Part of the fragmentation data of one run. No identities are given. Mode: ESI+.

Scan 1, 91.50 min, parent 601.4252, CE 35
strong (>30%): 508.437 582.500 583.493
medium (5-30%): 221.136 263.314 429.418 509.486 541.347 542.503 565.594

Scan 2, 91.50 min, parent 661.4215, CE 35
strong (>30%): 519.427
medium (5-30%): 241.064 643.522
weak (<5%): 261.214 520.520 616.839 642.491

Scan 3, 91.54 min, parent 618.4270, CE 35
strong (>30%): 233.176 255.167 383.179 414.408 490.423 582.417 600.462
medium (5-30%): 221.058 583.536 601.462

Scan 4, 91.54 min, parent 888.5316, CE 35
strong (>30%): 529.622 631.511 673.613 754.605 841.578 843.935 852.220 853.128 869.739 870.725

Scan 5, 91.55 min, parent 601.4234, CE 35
strong (>30%): 508.471 582.517 583.482
medium (5-30%): 221.140 233.272 361.340 415.445 509.365 564.728 565.543

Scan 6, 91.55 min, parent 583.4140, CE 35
strong (>30%): 565.474
medium (5-30%): 221.140 223.079 273.151 343.334 483.383 491.442 509.471 547.524 564.750

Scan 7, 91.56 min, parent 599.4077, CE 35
strong (>30%): 221.156 507.494 580.449 581.455
medium (5-30%): 359.364 377.302 391.268 489.436 541.358 563.409

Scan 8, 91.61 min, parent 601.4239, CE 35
strong (>30%): 582.532 583.501
medium (5-30%): 221.055 361.289 415.383 491.417 508.408 509.541 564.695 565.656

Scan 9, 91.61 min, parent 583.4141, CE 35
strong (>30%): 565.496
medium (5-30%): 221.238 233.275 247.170 343.232 415.417 491.433 525.518 547.632 564.580

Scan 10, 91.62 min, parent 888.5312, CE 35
strong (>30%): 292.098 529.412 576.413 631.492 659.400 673.627 753.784 845.050 869.665 870.852

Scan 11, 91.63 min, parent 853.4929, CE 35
strong (>30%): 370.390 563.707 793.068 817.419 834.699 835.499
medium (5-30%): 455.210 513.808 621.525 777.677

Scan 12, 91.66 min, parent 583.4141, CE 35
strong (>30%): 565.479
medium (5-30%): 221.171 349.377 357.331 397.468 427.283 491.456 525.576 547.634 564.571

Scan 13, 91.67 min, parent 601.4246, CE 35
strong (>30%): 583.497
medium (5-30%): 225.190 361.393 375.307 415.385 491.430 509.420 565.458 566.551 584.453

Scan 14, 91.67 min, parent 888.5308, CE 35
strong (>30%): 512.478 529.598 673.474 702.955 718.491 773.714 842.150 869.649 870.521
medium (5-30%): 652.389

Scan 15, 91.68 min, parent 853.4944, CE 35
strong (>30%): 385.381 511.073 633.782 673.460 679.429 727.441 768.674 795.691 834.791 835.715

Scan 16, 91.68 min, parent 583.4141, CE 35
strong (>30%): 565.439 566.539
medium (5-30%): 221.064 361.282 375.368 415.478 491.468 492.487 525.523 547.436

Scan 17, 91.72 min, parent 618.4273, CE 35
strong (>30%): 221.061 233.209 255.258 383.278 414.347 582.592 600.461
medium (5-30%): 490.553 581.950 599.594

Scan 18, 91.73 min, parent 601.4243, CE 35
strong (>30%): 583.484 584.433
medium (5-30%): 221.112 225.036 233.180 361.392 415.349 509.468 565.483 566.501

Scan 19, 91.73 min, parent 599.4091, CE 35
strong (>30%): 507.570 580.630 581.475
medium (5-30%): 221.094 233.131 377.372 391.459 431.345 525.509 563.500

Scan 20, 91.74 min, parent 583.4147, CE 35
strong (>30%): 565.447 566.471
medium (5-30%): 221.197 233.007 357.352 375.355 483.477 491.438 547.497 567.418

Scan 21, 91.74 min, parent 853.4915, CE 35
strong (>30%): 553.739 557.274 817.527 834.567 835.396
medium (5-30%): 541.621 713.198 805.629 816.573 836.007

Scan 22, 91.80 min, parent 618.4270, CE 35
strong (>30%): 582.513 600.616
medium (5-30%): 221.192 233.124 255.277 299.273 383.233 414.388 567.427 599.684

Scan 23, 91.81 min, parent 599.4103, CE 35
strong (>30%): 221.189 507.488 581.499
medium (5-30%): 233.133 235.076 359.213 377.357 541.449 563.440 580.775

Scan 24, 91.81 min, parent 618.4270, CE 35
strong (>30%): 583.487 601.453
medium (5-30%): 221.100 233.121 255.286 256.176 384.315 415.321 491.516 602.488

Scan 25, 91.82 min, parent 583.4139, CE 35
strong (>30%): 565.457 566.464
medium (5-30%): 221.129 275.252 357.372 491.402 492.593 547.479 548.444 567.309

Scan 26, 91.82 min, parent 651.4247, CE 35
strong (>30%): 271.110 519.151
medium (5-30%): 433.104 565.217 633.473
weak (<5%): 313.162 403.122 475.217 500.991 632.458

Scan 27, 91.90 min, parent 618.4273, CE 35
strong (>30%): 582.356 600.528
medium (5-30%): 221.281 233.234 255.269 360.338 383.300 414.328 490.526 599.679

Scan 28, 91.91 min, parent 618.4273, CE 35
strong (>30%): 383.228 414.376 490.376 582.430 600.433
medium (5-30%): 221.141 225.181 233.187 255.143 601.463

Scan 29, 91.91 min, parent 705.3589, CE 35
strong (>30%): 455.229 491.374 507.294 686.990
medium (5-30%): 431.360 461.519 481.529 519.494 661.577 687.792

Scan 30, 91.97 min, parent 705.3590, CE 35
strong (>30%): 507.321 645.373 686.508 687.407
medium (5-30%): 407.332 455.257 491.288 661.052 673.404 696.448

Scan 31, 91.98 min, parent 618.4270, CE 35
strong (>30%): 233.198 490.372 582.472 583.532 600.455 601.403
medium (5-30%): 221.233 255.283 383.236 414.305

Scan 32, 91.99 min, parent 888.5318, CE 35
strong (>30%): 529.529 673.550
medium (5-30%): 296.229 461.183 547.504 637.661 829.651 843.243 870.576 871.583

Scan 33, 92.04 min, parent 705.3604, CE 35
strong (>30%): 491.348 507.376 687.643
medium (5-30%): 455.286 543.471 573.441 617.365 645.234 647.689 686.706

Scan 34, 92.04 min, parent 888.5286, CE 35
strong (>30%): 529.601 655.703 659.505 690.990 814.386 829.764 835.763 853.211 869.715 870.530

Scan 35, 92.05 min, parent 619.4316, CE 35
strong (>30%): 255.197 490.501 582.459 583.564 600.475 601.534
medium (5-30%): 221.269 233.184 383.418 437.496

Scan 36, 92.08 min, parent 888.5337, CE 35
strong (>30%): 659.620 673.598 841.531 869.767 870.540
medium (5-30%): 661.617 757.489 830.005 831.809 843.934

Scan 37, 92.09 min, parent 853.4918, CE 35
strong (>30%): 834.630 835.605
medium (5-30%): 545.622 655.283 785.299 792.192 793.696 800.626 807.467 817.553

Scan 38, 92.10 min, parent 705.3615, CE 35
strong (>30%): 455.244 507.302 687.563 688.466
medium (5-30%): 433.374 508.479 571.520 590.534 608.715 620.552

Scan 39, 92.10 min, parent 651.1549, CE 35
strong (>30%): 271.077 519.238
medium (5-30%): 632.600 633.545
weak (<5%): 403.135 433.176 475.211 565.156 605.857 607.313

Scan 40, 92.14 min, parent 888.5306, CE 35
strong (>30%): 517.289 529.611 659.422 723.419 869.654 870.692
medium (5-30%): 705.815 775.584 845.031 847.556

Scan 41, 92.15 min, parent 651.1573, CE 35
strong (>30%): 271.051 519.115
medium (5-30%): 633.461
weak (<5%): 385.199 403.043 433.078 475.172 501.051 565.260 632.558

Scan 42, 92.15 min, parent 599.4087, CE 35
strong (>30%): 221.240 507.460 580.692 581.543
medium (5-30%): 233.180 247.250 391.334 415.409 419.394 563.341

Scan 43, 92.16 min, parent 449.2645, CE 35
strong (>30%): 431.256
medium (5-30%): 168.943 337.198 391.447 403.340 413.309
weak (<5%): 309.364 335.314 389.254 432.032

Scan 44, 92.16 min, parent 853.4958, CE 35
strong (>30%): 457.066 621.507 671.741 709.691 719.855 792.958 796.239 817.429 834.495 835.721

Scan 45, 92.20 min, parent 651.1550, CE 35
strong (>30%): 271.159 519.245
medium (5-30%): 433.169 565.099
weak (<5%): 403.199 475.238 501.193 632.381 633.126 633.776

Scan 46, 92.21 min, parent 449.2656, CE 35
strong (>30%): 431.251
medium (5-30%): 333.202 337.354 361.243 389.351 391.467 421.345
weak (<5%): 221.156 403.370 417.036

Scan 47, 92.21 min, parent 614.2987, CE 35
strong (>30%): 553.531 595.389 596.331
medium (5-30%): 521.520 537.790 552.341 554.403 555.314 568.333 597.305

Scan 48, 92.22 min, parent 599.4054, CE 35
strong (>30%): 221.126 507.414 581.509
medium (5-30%): 209.120 281.291 423.374 441.417 493.352 563.396 580.333

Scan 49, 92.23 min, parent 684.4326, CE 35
strong (>30%): 597.372 666.890 667.607
medium (5-30%): 486.906 569.057 615.365 617.598 627.508 639.531 657.436

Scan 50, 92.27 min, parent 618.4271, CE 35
strong (>30%): 582.635 599.523 600.549
medium (5-30%): 221.141 225.196 233.089 237.050 365.277 414.226 582.008

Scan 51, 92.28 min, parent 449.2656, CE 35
strong (>30%): 430.475 431.252
medium (5-30%): 333.311 337.294 391.129 413.266 432.420
weak (<5%): 293.175 361.261 375.301

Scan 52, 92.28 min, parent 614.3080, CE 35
strong (>30%): 553.384 595.310 596.136
medium (5-30%): 539.478 554.423 567.635 568.357 577.690 578.661 597.176

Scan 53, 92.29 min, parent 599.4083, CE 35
strong (>30%): 507.469 581.513
medium (5-30%): 209.191 221.225 281.316 391.382 423.377 441.539 563.468 580.572

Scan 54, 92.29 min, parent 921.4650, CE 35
strong (>30%): 643.381 697.417 759.675 777.716 866.916 902.847 903.762
medium (5-30%): 749.686 783.810 863.548

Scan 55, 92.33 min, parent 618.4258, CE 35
strong (>30%): 582.554 599.548 600.395
medium (5-30%): 225.248 233.202 255.238 275.186 414.376 525.519 601.565

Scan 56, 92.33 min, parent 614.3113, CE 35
strong (>30%): 553.389 595.506
medium (5-30%): 521.384 527.648 552.682 554.352 557.515 567.632 577.617 596.541

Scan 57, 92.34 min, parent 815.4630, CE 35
strong (>30%): 491.449 505.387 506.404 507.287 523.395 533.452 537.456 565.367 796.613 797.623

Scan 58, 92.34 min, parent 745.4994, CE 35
strong (>30%): 449.397 450.382 451.467 468.436 491.434 595.432 727.633 728.808
medium (5-30%): 393.438 469.549

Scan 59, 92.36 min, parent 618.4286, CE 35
strong (>30%): 525.416 582.493 599.395 600.492
medium (5-30%): 221.169 233.170 255.197 265.314 299.243 364.890

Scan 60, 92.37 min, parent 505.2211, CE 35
strong (>30%): 487.330
medium (5-30%): 185.117 223.216 245.020 263.119 381.212 383.157 399.253 486.523 488.421

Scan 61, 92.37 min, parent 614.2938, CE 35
strong (>30%): 553.480 595.345 596.403
medium (5-30%): 539.358 540.303 554.456 555.604 567.554 568.390 569.727

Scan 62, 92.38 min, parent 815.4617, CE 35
strong (>30%): 347.242 491.498 507.435 519.508 534.344 537.393 549.296 565.455 796.587 797.638

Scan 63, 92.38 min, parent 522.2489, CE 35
strong (>30%): 504.566 505.333
medium (5-30%): 503.396
weak (<5%): 185.104 293.211 384.953 450.337 464.373 485.534 486.437

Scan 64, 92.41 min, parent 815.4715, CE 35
strong (>30%): 491.355 507.377 519.450 523.357 533.428 537.389 549.344 565.461 796.625 797.584

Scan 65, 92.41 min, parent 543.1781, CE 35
strong (>30%): 524.517 525.350
medium (5-30%): 377.361 413.109 485.484 489.343 493.284 497.553 498.722 507.038

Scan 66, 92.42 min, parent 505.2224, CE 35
strong (>30%): 263.077 383.181 487.299
medium (5-30%): 223.221 245.165 369.185 399.148 445.505 459.318 488.343

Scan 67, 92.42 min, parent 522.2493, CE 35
strong (>30%): 503.490 505.277
medium (5-30%): 184.123 185.097 293.315 301.186 385.113 463.351
weak (<5%): 393.393 476.382

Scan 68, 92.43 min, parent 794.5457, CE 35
strong (>30%): 619.322 632.653 758.200 776.128 777.005
medium (5-30%): 638.497 642.601 710.098 720.540 745.326

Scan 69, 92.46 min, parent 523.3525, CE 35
strong (>30%): 185.079 505.396
medium (5-30%): 506.373
weak (<5%): 339.369 463.361 465.473 487.380

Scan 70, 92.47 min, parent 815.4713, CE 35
strong (>30%): 347.183 491.279 506.895 507.526 519.536 523.464 549.417 565.497 796.570 797.648

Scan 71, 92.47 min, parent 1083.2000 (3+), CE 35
strong (>30%): 628.971 753.753 804.293 930.183 956.373 1020.532 1022.246 1064.585 1248.132 1313.530

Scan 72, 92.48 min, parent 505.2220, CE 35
strong (>30%): 487.353
medium (5-30%): 244.967 263.118 381.153 383.274 398.908 445.391 447.291 486.697 488.340

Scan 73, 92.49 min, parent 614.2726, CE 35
strong (>30%): 553.278 583.400 595.426 596.562
medium (5-30%): 515.393 523.348 554.410 555.463 568.471 584.483

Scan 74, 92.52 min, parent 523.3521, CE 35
strong (>30%): 185.023 505.407
weak (<5%): 184.106 463.324 465.389 506.325

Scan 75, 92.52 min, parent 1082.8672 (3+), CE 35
strong (>30%): 426.298 698.893 713.539 747.832 880.929 1024.931 1037.884 1039.014 1046.583 1701.816

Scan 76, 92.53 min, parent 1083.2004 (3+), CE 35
strong (>30%): 609.373 1010.631 1064.573
medium (5-30%): 444.438 680.023 765.341 787.394 969.143 980.902 1040.439

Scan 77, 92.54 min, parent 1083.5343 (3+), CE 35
strong (>30%): 627.168 671.993 737.559 833.623 905.800 969.230 1009.542 1064.742 1065.800 1103.539

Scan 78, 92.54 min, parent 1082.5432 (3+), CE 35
strong (>30%): 369.569 553.424 583.514 742.036 779.309 893.899 925.147 929.615 1037.774 1064.773

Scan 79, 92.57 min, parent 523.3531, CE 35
strong (>30%): 185.098 505.420
medium (5-30%): 504.721
weak (<5%): 337.251 419.246 506.441

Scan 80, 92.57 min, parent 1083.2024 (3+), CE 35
strong (>30%): 581.536 717.729 781.291 802.035 843.494 945.125 1009.682 1013.931 1039.639 1065.056

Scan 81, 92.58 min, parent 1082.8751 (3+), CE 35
strong (>30%): 412.848 572.208 630.528 711.207 850.293 906.525 992.644 1047.088 1054.541 1064.749

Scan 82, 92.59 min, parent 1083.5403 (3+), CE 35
strong (>30%): 455.306 667.658 805.422 825.859 901.075 945.133 1007.814 1010.479 1064.267 1375.548

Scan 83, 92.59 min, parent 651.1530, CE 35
strong (>30%): 271.060 519.211
medium (5-30%): 433.122 565.120 632.472
weak (<5%): 403.069 475.104 501.132 605.368 633.531

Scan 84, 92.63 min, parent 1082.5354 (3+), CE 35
strong (>30%): 498.699 534.305 617.460 660.161 942.342 1037.594 1064.329 1377.020 1604.493
medium (5-30%): 927.574

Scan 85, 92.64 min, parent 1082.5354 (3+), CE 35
strong (>30%): 828.870 943.759 944.445 953.370 1050.625 1065.644 1233.470 1234.093 1358.495 1359.662

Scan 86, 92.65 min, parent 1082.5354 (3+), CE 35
strong (>30%): 349.402 491.347 756.655 770.482 813.836 904.653 933.947 1036.554 1037.286 1064.198

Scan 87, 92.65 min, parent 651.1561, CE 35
strong (>30%): 271.104 519.129
medium (5-30%): 565.090 632.477
weak (<5%): 313.232 403.256 433.061 475.244 501.044 633.693

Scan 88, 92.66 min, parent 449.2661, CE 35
strong (>30%): 431.311
medium (5-30%): 169.104 333.233 337.372 396.404 405.364 413.466 414.341 432.315
weak (<5%): 389.346

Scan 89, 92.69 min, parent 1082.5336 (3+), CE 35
strong (>30%): 510.775 812.557 917.395 921.825 967.533 1012.604 1063.700
medium (5-30%): 697.281 947.802 1084.077

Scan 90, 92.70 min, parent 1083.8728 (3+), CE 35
strong (>30%): 538.476 607.309 771.598 926.389 931.769 972.713 1042.429 1065.571 1635.854 1969.080

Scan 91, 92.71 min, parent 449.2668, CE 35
strong (>30%): 431.158
medium (5-30%): 333.227 337.393 389.419 414.357 432.357
weak (<5%): 375.158 391.218 403.263 417.480

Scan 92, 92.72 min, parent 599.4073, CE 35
strong (>30%): 507.483 581.523
medium (5-30%): 221.200 263.307 319.275 373.373 377.329 441.398 563.483 580.538

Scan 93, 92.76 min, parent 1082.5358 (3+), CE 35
strong (>30%): 455.143 511.450 1010.831 1015.696 1025.903 1037.867 1260.746 1303.444 1376.559 1707.321

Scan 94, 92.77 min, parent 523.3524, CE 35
strong (>30%): 185.003 505.427 506.466
weak (<5%): 186.042

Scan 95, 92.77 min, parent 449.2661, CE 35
strong (>30%): 431.123
medium (5-30%): 333.031 337.218 391.371 414.429
weak (<5%): 169.112 389.160 396.410 405.088 432.442

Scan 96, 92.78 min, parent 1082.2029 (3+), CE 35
strong (>30%): 413.265 711.427 721.332 739.717 793.356 799.498 979.971 1034.295 1063.453 1064.487

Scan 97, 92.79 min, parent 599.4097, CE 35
strong (>30%): 221.076 507.532 581.529
medium (5-30%): 299.227 373.386 391.446 441.368 506.930 563.465 580.664

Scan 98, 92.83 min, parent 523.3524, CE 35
strong (>30%): 185.010 505.418 506.433
weak (<5%): 186.090 259.236 482.739

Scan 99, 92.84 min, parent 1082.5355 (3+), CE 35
strong (>30%): 492.550 953.706 1011.608 1023.943 1039.111 1043.334 1065.633 1084.131 1306.420 1421.120

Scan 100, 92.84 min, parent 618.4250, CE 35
strong (>30%): 525.531 581.678 582.587 599.514 600.475
medium (5-30%): 220.947 233.194 299.230 383.289 490.490

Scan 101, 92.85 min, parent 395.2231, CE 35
strong (>30%): 279.129 297.130
medium (5-30%): 377.341
weak (<5%): 153.117 225.121 335.243 337.033 348.398

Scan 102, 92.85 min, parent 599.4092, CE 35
strong (>30%): 221.089 507.452 581.410
medium (5-30%): 233.164 263.267 391.421 427.420 525.551 563.492 580.385

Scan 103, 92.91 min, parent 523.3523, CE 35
strong (>30%): 505.400
medium (5-30%): 185.011

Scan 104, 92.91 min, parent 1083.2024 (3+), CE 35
strong (>30%): 696.021 782.978 800.727 821.609 934.754 1007.829 1024.766 1046.444 1064.961 1084.997

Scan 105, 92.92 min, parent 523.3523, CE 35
strong (>30%): 185.030 505.446 506.439
weak (<5%): 186.146

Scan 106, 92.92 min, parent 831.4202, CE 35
strong (>30%): 707.615 745.389 813.500
medium (5-30%): 507.326 701.514 727.611 771.061 785.852 799.539 812.376

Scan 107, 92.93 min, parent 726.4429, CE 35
strong (>30%): 641.422 693.881 708.160 708.867
medium (5-30%): 433.302 449.378 501.479 669.488 689.696 691.231

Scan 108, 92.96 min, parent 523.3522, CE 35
strong (>30%): 184.980 505.424
medium (5-30%): 504.773

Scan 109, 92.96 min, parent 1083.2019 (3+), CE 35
strong (>30%): 333.248 725.260 815.637 892.852 940.968 1064.856 1321.868
medium (5-30%): 791.738 828.549 1261.031

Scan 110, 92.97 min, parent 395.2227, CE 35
strong (>30%): 279.111 297.089
medium (5-30%): 377.376
weak (<5%): 147.064 153.054 225.062 348.360 349.364 359.297 376.357

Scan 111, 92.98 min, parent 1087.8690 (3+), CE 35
strong (>30%): 763.446 784.457 929.559 986.568 1028.329 1069.990 1070.987 1171.599 1413.920
medium (5-30%): 696.623

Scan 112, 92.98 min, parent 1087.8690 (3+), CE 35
strong (>30%): 637.755 749.778 757.615 809.666 879.452 973.634 1042.415 1069.184 1069.978 1071.986

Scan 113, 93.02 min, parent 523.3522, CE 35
strong (>30%): 185.055 505.479
medium (5-30%): 504.840
weak (<5%): 184.085

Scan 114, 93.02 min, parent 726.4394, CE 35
strong (>30%): 407.358 529.490 707.437 708.577
medium (5-30%): 321.064 612.803 679.525 680.389 681.851 693.248

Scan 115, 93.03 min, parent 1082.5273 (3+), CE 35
strong (>30%): 361.198 424.321 731.364 785.805 811.837 880.649 883.668 944.205 1064.967 1458.305

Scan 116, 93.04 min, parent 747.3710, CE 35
strong (>30%): 451.311 469.347 519.522 584.325 604.424 700.885 703.426 728.186 729.484
medium (5-30%): 659.577

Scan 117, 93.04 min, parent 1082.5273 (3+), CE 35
strong (>30%): 753.496 771.484 794.762 872.580 911.596 915.726 949.294 958.968 1052.704 1065.625

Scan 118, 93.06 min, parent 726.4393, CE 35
strong (>30%): 336.696 527.706 556.634 609.462 610.241 690.997 707.669 708.483
medium (5-30%): 641.102 665.948

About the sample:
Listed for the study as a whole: Petroselinum crispum, blank sample
MS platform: LTQ-FT (Thermo Fisher Scientific)
Sample: treatment: cultivation shelf grown, 15N labeled; cultivar: Paramount; organism: Petroselinum crispum; tissue: shoot
Data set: LC-MS analysis of parsley
